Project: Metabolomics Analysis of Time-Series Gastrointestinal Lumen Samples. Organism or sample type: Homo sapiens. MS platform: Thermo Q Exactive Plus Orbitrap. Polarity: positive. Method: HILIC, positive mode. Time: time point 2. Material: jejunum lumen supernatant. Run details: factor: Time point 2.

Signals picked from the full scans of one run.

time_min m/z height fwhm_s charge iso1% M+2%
2.91 214.064 1.6e5 1 - - -
2.92 214.030 5.1e5 2 - - -
2.92 102.128 1.3e6 2 - - -
2.92 138.092 2.5e5 17 - - -
2.93 62.037 6.1e5 5 - - -
2.93 92.037 3.9e5 2 - - -
2.94 214.144 4.1e5 10 - - -
2.95 121.072 1.9e6 4 - - -
2.95 214.102 1.2e6 191 1 8 -
2.95 274.123 1.2e6 5 1 13 5
2.95 214.034 6.6e5 4 - - -
2.95 214.150 4.6e5 3 - - -
2.95 214.113 1.8e5 12 - - -
2.95 447.348 1.7e5 7 1 22 -
2.95 196.181 1.5e5 9 - - -
2.96 62.043 8.5e5 5 - - -
2.96 124.087 4.4e5 20 - - -
2.96 102.128 1.3e6 1 - - -
2.96 398.375 2.7e5 5 1 26 -
2.96 235.061 2.2e5 10 - - -
2.96 182.191 1.8e5 4 - - -
2.97 105.045 2.0e5 16 - - -
2.98 61.032 2.6e5 2 - - -
2.98 376.191 1.8e5 9 - - -
2.98 199.108 2.2e5 6 - - -
2.99 214.147 6.4e5 8 - - -
2.99 109.029 1.3e5 24 - - -
3.00 212.129 7.1e5 5 1 19 9
3.02 421.249 1.5e5 6 - - -
3.02 102.128 1.4e6 4 - - -
3.02 60.045 8.2e5 6 - - -
3.05 116.144 2.7e5 43 - - -
3.05 74.097 1.8e6 2 - - -
3.05 77.039 1.6e6 8 - - -
3.05 88.112 9.8e5 5 - - -
3.05 214.032 6.1e5 6 - - -
3.05 92.037 2.3e5 6 - - -
3.05 333.145 1.8e5 3 - - -
3.05 128.144 1.7e5 9 - - -
3.06 142.004 2.0e5 40 - - -
3.06 102.128 1.3e6 3 - - -
3.06 214.030 5.1e5 7 - - -
3.06 432.388 1.9e5 11 - - -
3.07 214.151 3.5e5 6 - - -
3.07 74.097 1.8e6 1 - - -
3.08 207.179 2.9e5 3 - - -
3.08 196.179 1.4e5 8 - - -
3.09 229.200 1.5e5 4 - - -
3.09 198.177 2.2e5 3 - - -
3.10 271.082 1.9e5 14 - - -
3.10 78.042 1.6e5 8 - - -
3.10 311.074 5.1e5 46 - - -
3.12 88.112 7.8e5 1 - - -
3.13 214.146 5.2e5 4 - - -
3.13 142.004 1.6e5 2 - - -
3.13 100.079 1.5e5 2 - - -
3.14 61.040 1.2e6 3 - - -
3.15 88.112 8.4e5 2 - - -
3.15 198.177 2.2e5 2 - - -
3.17 92.037 2.6e5 5 - - -
3.18 185.093 2.7e5 6 - - -
3.18 246.244 2.4e5 3 - - -
3.18 198.177 2.2e5 4 - - -
3.19 214.033 6.0e5 4 - - -
3.19 214.150 4.4e5 3 - - -
3.19 103.956 1.6e5 18 - - -
3.19 78.042 1.5e5 3 - - -
3.19 61.040 9.6e5 3 - - -
3.20 74.097 1.9e6 5 - - -
3.20 74.097 1.8e6 1 - - -
3.21 214.035 5.2e5 2 - - -
3.21 214.149 5.0e5 1 - - -
3.21 124.087 4.0e5 19 - - -
3.21 307.123 2.1e5 35 - - -
3.21 164.107 2.0e5 8 - - -
3.22 88.112 9.8e5 7 - - -
3.22 214.071 3.1e5 12 - - -
3.22 196.160 1.7e5 2 - - -
3.23 102.128 1.4e6 24 - - -
3.23 214.146 5.2e5 1 - - -
3.23 214.029 2.1e5 2 - - -
3.24 89.079 1.7e5 10 - - -
3.24 100.079 1.6e5 4 - - -
3.25 168.085 2.6e5 6 - - -
3.26 214.067 1.9e5 5 - - -
3.27 214.032 7.1e5 6 - - -
3.27 139.087 2.0e5 3 - - -
3.27 402.301 1.4e5 4 - - -
3.27 91.069 8.1e5 1 - - -
3.27 152.107 3.0e5 9 1 10 -
3.27 239.140 2.3e5 4 - - -
3.27 142.004 1.9e5 11 - - -
3.28 74.097 1.8e6 4 - - -
3.28 214.116 1.4e5 4 - - -
3.31 149.137 4.0e5 4 - - -
3.31 125.071 2.3e5 11 - - -
3.32 151.140 1.6e5 6 - - -
3.33 91.069 2.2e6 5 1 5 -
3.33 306.119 1.4e6 34 - - -
3.33 334.150 1.4e6 28 1 17 3
3.33 88.112 8.7e5 5 - - -
3.33 214.148 6.2e5 6 1 12 -
3.33 214.036 4.0e5 3 - - -
3.33 232.130 2.9e5 6 - - -
3.34 169.061 2.6e5 6 - - -
3.35 146.118 8.6e5 5 1 10 -
3.35 123.100 1.0e6 24 - - -
3.35 187.072 5.8e5 6 1 7 -
3.36 92.037 2.3e5 5 - - -
3.36 198.177 2.2e5 4 - - -
3.36 209.054 2.1e5 6 - - -
3.36 127.039 1.8e5 7 - - -
3.37 60.045 9.0e5 9 - - -
3.39 431.385 6.9e5 9 1 25 -
3.39 214.034 6.0e5 3 - - -
3.39 208.170 1.4e5 8 - - -
3.39 74.097 1.8e6 5 - - -
3.39 214.102 1.1e6 14 - - -
3.39 88.112 9.8e5 8 - - -
3.40 214.146 6.3e5 4 - - -
3.40 105.045 1.9e5 11 - - -
3.41 214.957 1.4e5 3 - - -
3.43 214.030 5.0e5 4 - - -
3.44 72.081 2.0e5 60 - - -
3.44 144.982 9.8e5 15 - - -
3.44 214.113 1.4e5 9 - - -
3.46 214.035 5.5e5 2 - - -
3.47 61.040 6.3e5 4 - - -
3.47 124.087 4.0e5 7 - - -
3.48 84.045 1.4e5 5 - - -
3.49 204.087 2.4e5 5 - - -
3.50 60.045 8.2e5 4 - - -
3.50 124.087 3.8e5 2 - - -
3.50 125.108 1.7e5 7 - - -
3.51 431.393 1.2e6 5 1 31 -
3.52 101.079 6.2e5 18 - - -
3.53 198.177 2.2e5 3 - - -
3.54 151.051 2.6e5 7 - - -
3.54 196.181 1.5e5 34 - - -
3.55 214.102 1.1e6 38 1 11 -
3.55 60.045 7.8e5 3 - - -
3.55 61.040 6.1e5 3 - - -
3.56 214.148 6.2e5 11 - - -
3.56 78.042 1.3e5 9 - - -
3.57 60.045 8.3e5 1 - - -
3.57 74.097 1.7e6 3 - - -
3.57 101.079 6.0e5 3 - - -
3.57 127.039 1.5e5 8 - - -
3.59 196.178 1.4e5 5 - - -
3.59 100.079 1.3e5 2 - - -
3.61 214.034 6.0e5 2 1 12 -
3.61 214.144 3.7e5 3 - - -
3.62 102.128 1.4e6 11 - - -
3.62 88.112 9.4e5 10 - - -
3.62 60.045 8.5e5 6 - - -
3.62 89.079 1.7e5 25 - - -
3.62 196.160 1.7e5 5 - - -
3.63 77.039 1.8e6 4 - - -
3.63 214.030 5.2e5 1 - - -
3.63 114.092 3.8e5 5 - - -
3.65 142.004 1.7e5 2 - - -
3.66 74.097 1.8e6 1 - - -
3.66 102.128 1.6e6 1 - - -
3.66 77.039 1.6e6 2 - - -
3.66 196.180 1.6e5 14 - - -
3.67 178.134 2.4e5 10 - - -
3.67 214.036 4.0e5 2 - - -
3.69 403.362 1.5e6 5 1 26 -
3.69 152.071 2.2e5 6 - - -
3.69 142.004 1.7e5 2 - - -
3.69 214.063 1.5e5 3 - - -
3.69 78.042 1.4e5 2 - - -
3.69 101.079 6.7e5 7 1 4 -
3.73 61.040 7.0e5 16 - - -
3.73 154.069 1.6e5 9 - - -
3.74 74.097 1.8e6 4 - - -
3.74 88.112 8.9e5 5 - - -
3.74 214.148 5.8e5 5 1 11 -
3.75 214.113 1.4e5 11 - - -
3.75 60.045 8.2e5 2 - - -
3.75 103.131 3.6e5 4 - - -
3.75 139.051 2.1e5 1 - - -
3.77 214.035 5.2e5 3 - - -
3.77 142.004 1.9e5 5 - - -
3.77 103.131 5.2e5 6 - - -
3.77 390.152 2.6e5 14 - - -
3.78 327.083 2.4e5 14 - - -
3.79 163.133 1.2e6 59 - - -
3.79 150.092 2.8e5 8 - - -
3.79 74.097 1.8e6 1 - - -
3.80 88.112 8.6e5 5 - - -
3.80 214.145 5.6e5 2 - - -
3.80 178.123 2.0e5 9 - - -
3.80 198.177 2.6e5 2 - - -
3.81 139.051 9.5e5 5 1 8 -
3.82 60.045 8.5e5 5 - - -
3.83 80.948 1.6e5 7 - - -
3.83 132.102 1.6e5 5 - - -
3.84 77.039 1.7e6 2 1 8 -
3.84 61.040 6.5e5 7 - - -
3.84 214.032 5.8e5 11 - - -
3.84 122.101 1.5e5 4 - - -
3.85 74.097 1.8e6 9 - - -
3.85 214.109 2.7e5 26 - - -
3.86 88.112 8.9e5 1 - - -
3.86 92.037 2.8e5 2 - - -
3.86 80.050 2.3e5 12 - - -
3.86 60.045 8.8e5 3 - - -
3.87 188.107 1.8e5 7 - - -
3.88 214.148 6.1e5 5 1 11 -
3.89 214.030 4.7e5 1 - - -
3.89 88.112 9.1e5 2 - - -
3.89 214.068 2.1e5 2 - - -
3.89 214.116 1.5e5 1 - - -
3.90 77.039 2.0e6 5 1 6 -
3.91 142.004 1.7e5 2 - - -
3.91 196.180 1.5e5 9 - - -
3.92 78.042 1.4e5 4 - - -
3.92 375.330 1.8e6 5 1 24 -
3.94 214.112 1.6e5 3 - - -
3.94 196.180 1.5e5 5 - - -
3.96 214.145 5.2e5 3 - - -
3.96 100.078 1.9e5 2 - - -
3.97 214.150 4.1e5 3 - - -
3.97 60.045 8.3e5 4 - - -
3.97 156.139 2.4e5 9 - - -
3.98 88.112 9.5e5 6 - - -
3.98 80.050 2.3e5 7 - - -
3.98 432.388 2.2e5 60 - - -
3.99 74.097 1.6e6 4 - - -
3.99 123.100 7.9e5 5 - - -
3.99 214.037 2.5e5 3 - - -
3.99 460.270 1.7e5 7 1 26 -
4.00 102.128 2.2e6 5 - - -
4.00 77.039 1.9e6 4 1 7 -
4.00 214.148 6.6e5 2 - - -
4.00 100.078 1.7e5 3 - - -
4.00 88.112 8.5e5 1 - - -
4.01 214.031 4.9e5 4 - - -
4.01 61.040 6.1e5 6 - - -
4.01 214.068 1.5e5 4 - - -
4.02 214.109 2.5e5 4 - - -
4.02 214.037 2.2e5 1 - - -
4.03 77.039 1.6e6 1 - - -
4.03 72.081 1.8e5 9 - - -
4.03 200.165 1.4e5 1 - - -
4.04 74.097 1.7e6 2 - - -
4.05 77.039 1.9e6 5 1 7 -
4.05 214.145 5.0e5 2 - - -
4.05 72.081 1.6e5 1 - - -
4.05 214.150 4.5e5 4 - - -
4.05 196.180 1.4e5 3 - - -
4.06 60.045 7.5e5 3 1 5 -
4.07 214.148 6.2e5 4 - - -
4.08 88.112 9.4e5 4 - - -
4.09 102.128 1.5e6 2 - - -
4.10 135.102 9.1e5 60 - - -
4.10 114.092 4.6e5 35 - - -
4.10 152.128 1.4e5 4 - - -
4.11 102.128 1.5e6 1 - - -
4.11 109.029 3.8e5 6 - - -
4.12 144.982 1.1e6 18 - - -
4.12 74.097 1.7e6 5 - - -
4.12 127.039 5.0e5 4 1 5 -
4.13 306.119 1.8e6 7 1 16 -
4.13 60.045 8.6e5 5 - - -
4.13 142.004 1.8e5 6 - - -
4.13 334.150 1.6e6 8 1 15 -
4.13 311.074 1.0e6 8 1 16 -
4.13 214.144 3.8e5 2 - - -
4.13 142.997 1.6e5 64 - - -
4.14 200.165 1.7e5 1 - - -
4.16 142.004 2.0e5 3 - - -
4.16 170.082 1.4e5 7 - - -
4.16 102.128 1.3e6 1 - - -
4.17 214.030 4.8e5 1 - - -
4.17 77.039 1.7e6 3 - - -
4.17 108.081 8.6e5 2 - - -
4.17 124.040 3.4e5 7 - - -
4.18 102.092 1.7e5 13 - - -
4.18 196.180 1.6e5 6 - - -
4.18 108.081 1.1e6 1 - - -
4.18 214.113 1.6e5 10 - - -
4.20 108.081 1.2e6 5 1 8 -
4.21 102.128 1.4e6 3 - - -
4.21 88.112 9.4e5 2 - - -
4.21 128.107 1.4e5 7 - - -
4.21 86.097 1.3e5 6 - - -
4.23 198.177 2.2e5 3 - - -
4.23 81.045 1.3e5 1 - - -
4.23 102.128 1.5e6 3 - - -
4.23 135.102 7.2e5 94 - - -
4.24 77.039 1.8e6 5 - - -
4.24 60.045 8.6e5 4 - - -
4.24 114.092 4.2e5 13 - - -
4.25 152.107 1.9e5 9 - - -
4.25 92.037 2.8e5 3 - - -
4.27 196.181 1.5e5 4 - - -
4.29 74.097 1.7e6 10 - - -
4.29 214.145 5.6e5 5 1 11 -
4.29 214.074 5.4e5 22 - - -
4.29 156.139 3.7e5 7 - - -
4.30 198.177 2.2e5 4 - - -
4.30 100.079 1.6e5 5 - - -
4.32 88.112 1.4e6 11 - - -
4.32 214.149 5.5e5 4 - - -
4.32 239.149 2.1e5 33 - - -
4.33 144.983 1.2e6 14 - - -
4.33 214.036 3.6e5 3 - - -
4.33 103.956 1.4e5 22 - - -
4.34 60.045 8.9e5 10 - - -
4.35 307.123 2.4e5 10 - - -
4.37 142.004 2.3e5 11 - - -
4.37 246.207 2.1e5 11 - - -
4.37 306.119 1.7e6 10 - - -
4.38 77.039 2.0e6 10 1 6 -
4.38 214.146 6.5e5 6 - - -
4.39 230.141 3.2e5 48 - - -
4.40 336.166 5.9e5 12 - - -
4.40 308.135 2.8e5 11 1 12 -
4.40 89.060 2.2e5 163 - - -
4.41 100.112 5.4e5 2 - - -
4.41 291.108 4.7e5 11 - - -
4.41 214.068 1.9e5 6 - - -
4.41 214.116 1.7e5 8 - - -
4.41 200.192 1.6e5 38 - - -
4.42 214.036 4.6e5 9 - - -
4.43 313.090 5.1e5 10 1 17 -
4.43 311.075 1.2e6 11 1 16 -
4.43 100.112 7.6e5 4 1 5 -
4.44 88.112 1.7e6 20 - - -
4.44 334.150 1.5e6 10 1 18 -
4.44 431.385 7.7e5 62 - - -
4.44 109.029 3.4e5 6 - - -
4.45 101.079 6.6e5 11 - - -
4.45 127.039 8.1e5 6 1 5 -
4.45 123.100 8.0e5 2 - - -
4.46 289.093 3.2e5 5 1 11 -
4.47 61.040 6.8e5 30 - - -
4.47 256.176 1.5e5 19 - - -
4.49 80.134 7.4e5 7 - - -
4.50 77.039 1.6e6 9 1 8 -
4.50 214.148 6.1e5 5 - - -
4.50 214.029 2.8e5 2 - - -
4.50 196.155 2.0e5 39 - - -
4.50 136.112 1.4e5 32 - - -
4.51 187.072 1.7e5 5 - - -
4.52 198.177 2.4e5 9 - - -
4.52 214.068 1.3e5 7 - - -
4.53 454.348 6.4e5 11 - - -
4.53 176.071 6.1e5 6 - - -
4.53 142.004 2.3e5 9 - - -
4.53 200.165 1.8e5 1 - - -
4.54 111.092 3.4e5 21 - - -
4.54 78.042 1.4e5 5 - - -
4.54 214.150 4.2e5 4 1 18 -
4.55 317.050 1.4e5 3 - - -
4.56 61.040 7.0e5 5 - - -
4.57 92.037 3.6e5 1 - - -
4.57 227.176 1.5e5 9 - - -
4.57 173.048 1.5e5 8 - - -
4.57 453.345 2.3e6 11 - - -
4.57 124.087 4.4e5 68 - - -
4.57 295.068 2.0e5 4 - - -
4.57 171.050 1.7e5 4 - - -
4.58 123.100 8.8e5 2 - - -
4.58 169.061 2.3e5 4 - - -
4.58 60.045 9.1e5 8 - - -
4.58 200.165 1.4e5 2 - - -
4.59 123.100 1.1e6 28 - - -
4.59 114.987 1.5e5 4 - - -
4.59 97.076 1.3e5 7 - - -
4.59 163.133 1.1e6 49 - - -
4.59 198.177 2.1e5 2 - - -
4.59 470.371 1.6e5 8 1 23 -
4.60 214.037 1.7e5 4 - - -
4.60 196.181 1.6e5 24 - - -
4.60 312.889 1.5e5 3 - - -
4.61 102.128 1.9e6 9 - - -
4.61 214.150 5.6e5 2 - - -
4.62 214.068 1.4e5 3 - - -
4.62 116.985 1.4e5 4 - - -
4.63 387.215 3.4e5 4 1 23 -
4.63 153.066 2.2e5 4 - - -
4.63 213.099 1.6e5 5 - - -
4.63 196.179 1.6e5 11 - - -
4.63 130.087 8.6e5 2 - - -
4.64 383.400 2.6e5 3 1 29 -
4.64 258.157 1.8e5 5 - - -
4.66 81.045 1.4e5 2 - - -
4.66 124.898 1.6e5 10 - - -
4.67 126.896 2.0e5 10 - - -
4.67 109.029 1.5e5 12 - - -
4.68 306.119 1.5e6 10 1 17 -
4.69 253.071 2.2e5 6 - - -
4.69 187.072 1.8e5 5 - - -
4.69 334.150 2.3e6 10 1 16 -
4.69 100.112 1.8e6 5 - - -
4.69 77.039 1.7e6 10 1 7 -
4.69 138.092 4.0e5 50 - - -
